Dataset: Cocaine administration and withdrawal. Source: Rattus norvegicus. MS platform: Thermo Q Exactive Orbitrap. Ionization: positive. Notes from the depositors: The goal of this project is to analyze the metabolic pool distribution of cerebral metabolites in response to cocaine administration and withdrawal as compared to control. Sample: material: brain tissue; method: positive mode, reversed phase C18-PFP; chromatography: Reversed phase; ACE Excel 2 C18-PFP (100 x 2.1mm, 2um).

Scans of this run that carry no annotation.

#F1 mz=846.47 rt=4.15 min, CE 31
strong (>30%): 538.16 636.95 789.78 794.05 830.12
medium (5-30%): 566.74 627.75 739.48 740.46 763.71 764.47 773.87 777.25 779.72 782.92 783.71 790.69 792.27 795.20 795.92 823.73 824.56 825.78 827.93 830.86 832.85 833.98 834.98

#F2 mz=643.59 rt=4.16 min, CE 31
strong (>30%): 612.80 626.34
medium (5-30%): 199.05 221.12 229.65 243.07 251.36 265.05 273.56 282.18 295.40 309.11 317.47 353.07 383.09 449.21 471.72 493.54 537.51 559.81 568.88 581.50 582.29 590.79 603.93 613.46 624.50 625.69

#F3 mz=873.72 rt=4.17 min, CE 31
strong (>30%): 679.45 735.90 762.24 829.87 849.09
medium (5-30%): 579.14 631.31 707.28 724.54 725.74 736.60 792.10 800.22 805.60 806.21 816.18 820.76 824.10 829.23 830.77 831.59 833.01 835.96 836.56 844.77 852.31 858.58 860.54

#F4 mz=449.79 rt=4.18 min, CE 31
strong (>30%): 438.27
weak (<5%): 349.74 432.56

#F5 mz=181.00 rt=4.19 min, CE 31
strong (>30%): 133.15 134.12
medium (5-30%): 135.11 148.91 163.05
weak (<5%): 132.31 162.03

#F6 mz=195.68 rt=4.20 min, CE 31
strong (>30%): 134.10 135.12 163.16 163.98
medium (5-30%): 133.18 136.19 137.12 149.15 150.13 151.09 154.10 167.07 177.08 178.06
weak (<5%): 89.13 139.08 152.25 153.18 159.21 168.16 179.09

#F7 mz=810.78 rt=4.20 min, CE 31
strong (>30%): 745.60
medium (5-30%): 494.97 594.47 681.09 739.57 779.21 795.09 795.75 799.82
weak (<5%): 461.18 472.29 547.98 634.43 643.53 657.21 671.80 675.26 707.12 712.57 721.56 730.73 747.31 791.24 796.82 797.74 801.42

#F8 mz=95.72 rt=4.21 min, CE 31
strong (>30%): 67.27 68.19
medium (5-30%): 62.85 78.01 79.09

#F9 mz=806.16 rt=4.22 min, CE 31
strong (>30%): 762.25
medium (5-30%): 578.07 631.34 634.63 707.18 724.58
weak (<5%): 512.34 574.80 579.12 622.47 683.62 744.31 752.87 756.35 763.69 765.42

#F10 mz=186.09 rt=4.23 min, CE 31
strong (>30%): 110.10 153.02 155.05 167.08 168.16 169.04
medium (5-30%): 111.15 123.12 125.08 126.05 138.15 139.09 140.14 141.10 143.07 149.14 151.12 154.10 156.09 157.06 158.07 159.03 170.12
weak (<5%): 71.19 85.12 100.24 109.26 141.95

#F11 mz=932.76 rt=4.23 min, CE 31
strong (>30%): 738.55 858.82 864.69
medium (5-30%): 538.01 636.86 637.47 707.19 795.14
weak (<5%): 579.20 660.38 690.20 708.22 739.56 759.35 865.84 866.66 880.78 910.65

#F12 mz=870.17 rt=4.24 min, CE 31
strong (>30%): 740.22 766.77
medium (5-30%): 538.03 566.29 582.38 631.81 679.64 762.35 767.69 778.58 791.85 799.60 814.36 817.14 818.02 831.71 833.18 836.71 837.52 838.34 839.02 840.65 842.27 843.27 852.63 855.74 856.50 858.94

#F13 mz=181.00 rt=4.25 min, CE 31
strong (>30%): 133.16 134.11 148.98
medium (5-30%): 135.10 163.06
weak (<5%): 132.11 160.88 162.07

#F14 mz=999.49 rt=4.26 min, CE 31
strong (>30%): 932.35 955.52
medium (5-30%): 875.85 917.88 933.01 934.46 949.62
weak (<5%): 501.35 542.30 557.75 803.33 806.34 870.60 888.52 911.95 923.60 927.07 935.73 956.93 980.92 983.47

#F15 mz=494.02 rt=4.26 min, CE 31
strong (>30%): 482.34
weak (<5%): 229.68 273.52 300.12 305.84 320.53 335.17 349.72

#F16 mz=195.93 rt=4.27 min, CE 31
strong (>30%): 163.88
medium (5-30%): 177.08 178.06
weak (<5%): 134.27 135.13 151.04 154.15 167.09 179.12

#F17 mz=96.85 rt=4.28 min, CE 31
strong (>30%): 55.15 69.09 79.08
medium (5-30%): 67.16
weak (<5%): 97.21

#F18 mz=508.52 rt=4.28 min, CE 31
strong (>30%): 496.98
weak (<5%): 221.08 229.63 251.62 273.68 305.82 317.54 320.33 335.17 349.88 364.37 473.41 488.07 498.37

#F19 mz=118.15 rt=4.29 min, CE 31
strong (>30%): 72.08

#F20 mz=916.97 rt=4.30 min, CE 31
strong (>30%): 881.18 883.92 887.46
medium (5-30%): 775.16 856.44 876.74
weak (<5%): 617.28 745.31 827.06 831.50 844.41 861.36 864.87 880.40 882.19 888.59 902.89

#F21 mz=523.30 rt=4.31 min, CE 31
strong (>30%): 511.69
weak (<5%): 221.09 229.52 243.13 251.76 273.60 291.26 295.68 300.31 305.78 317.76 320.56 335.20 350.00 364.32 482.25 488.02 502.84

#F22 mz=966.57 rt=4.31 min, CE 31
strong (>30%): 883.04 922.62
medium (5-30%): 806.30 826.45 879.05 884.91 916.27 916.94 922.00 934.54
weak (<5%): 501.19 557.92 863.15 870.39 871.92 874.09 888.48 924.28 935.58 936.41 948.61

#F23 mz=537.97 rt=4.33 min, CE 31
strong (>30%): 526.37
medium (5-30%): 335.16 349.78 502.69
weak (<5%): 177.14 199.12 221.11 229.63 243.09 251.63 270.85 273.59 276.50 285.50 291.22 295.67 300.19 305.88 314.96 317.48 320.49 364.62 393.73 496.91 517.37 520.29 527.36

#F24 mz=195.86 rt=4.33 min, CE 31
strong (>30%): 164.07
medium (5-30%): 151.05 154.08 163.26 167.08 177.09 178.10 179.11
weak (<5%): 89.16 133.16 134.13 135.09 136.07 137.07 139.17 149.14 150.11 168.19

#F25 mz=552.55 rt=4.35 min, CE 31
strong (>30%): 541.03
medium (5-30%): 229.73 251.50 273.59 305.82 320.53 334.99 349.82 364.49 517.39 532.04
weak (<5%): 177.12 207.64 221.20 243.07 265.21 276.66 291.18 295.40 300.29 317.51 329.74 344.25 379.13 393.67 511.44 526.28 534.95

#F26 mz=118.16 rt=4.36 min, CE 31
strong (>30%): 72.08
weak (<5%): 85.02

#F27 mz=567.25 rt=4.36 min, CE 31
strong (>30%): 555.75
medium (5-30%): 221.11 229.60 251.63 273.60 291.19 305.78 320.49 335.10 349.80 364.41 379.15 532.05 546.75
weak (<5%): 177.03 243.04 265.00 270.91 276.27 285.47 295.64 300.13 314.91 317.58 511.51 526.35 549.31 549.96

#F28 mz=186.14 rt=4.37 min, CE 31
strong (>30%): 110.07 167.06 168.25 169.07
medium (5-30%): 111.17 123.21 124.94 126.03 127.20 139.06 140.05 141.17 143.07 149.18 151.14 153.09 153.96 155.01 157.07 158.18 159.19
weak (<5%): 85.07 99.14 129.14 138.14 142.08 144.22 170.09

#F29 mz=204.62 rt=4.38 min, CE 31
strong (>30%): 160.94 186.08 187.02
medium (5-30%): 60.19 126.01 158.10 159.07 169.11 170.14 171.92 173.09 177.16 179.03
weak (<5%): 145.12 148.15 149.14 154.22 157.28 160.01 162.13 163.13 168.20 174.09 175.09 176.11 188.14 189.61 204.83

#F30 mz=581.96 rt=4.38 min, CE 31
strong (>30%): 570.40
medium (5-30%): 221.17 229.66 251.49 273.66 291.27 295.43 300.20 305.84 320.55 335.10 349.72 364.51 546.70 561.44
weak (<5%): 177.12 199.14 207.55 243.25 265.01 270.93 276.59 285.46 317.69 393.85 540.68 555.47 564.08
